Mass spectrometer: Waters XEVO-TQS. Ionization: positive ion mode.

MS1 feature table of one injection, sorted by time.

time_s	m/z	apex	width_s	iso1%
495	251.424	4.7e7	14	-
495	716.357	4.6e7	41	-
495	252.128	4.4e7	8	-
495	251.360	4.0e7	12	-
497	605.948	1.3e8	77	-
497	606.269	1.3e8	75	-
497	550.328	1.1e8	77	-
497	550.264	1.0e8	71	-
497	550.456	9.4e7	82	-
497	550.392	9.2e7	73	-
497	549.816	6.3e7	51	-
497	251.808	6.0e7	31	-
497	251.616	5.1e7	27	-
497	715.717	5.0e7	53	-
497	251.488	4.9e7	24	-
499	606.077	1.3e8	75	-
499	655.040	8.1e7	75	-
499	848.848	4.4e7	37	-
499	848.720	4.4e7	41	-
499	606.845	4.3e7	31	-
499	849.232	4.2e7	33	-
499	760.777	3.9e7	14	-
501	655.104	7.4e7	63	-
501	646.080	7.2e7	61	-
501	646.144	6.8e7	61	-
501	646.208	6.5e7	59	-
501	655.232	5.8e7	57	-
503	645.312	1.3e8	73	-
503	645.376	1.3e8	71	-
503	644.672	1.3e8	75	-
503	645.440	1.2e8	69	-
503	645.632	1.1e8	67	-
503	645.504	1.1e8	67	-
503	645.568	1.1e8	69	-
503	645.760	1.1e8	67	-
503	645.696	1.0e8	65	-
503	645.824	1.0e8	67	-
503	645.888	9.0e7	65	-
503	645.952	8.4e7	63	-
503	646.016	8.2e7	59	-
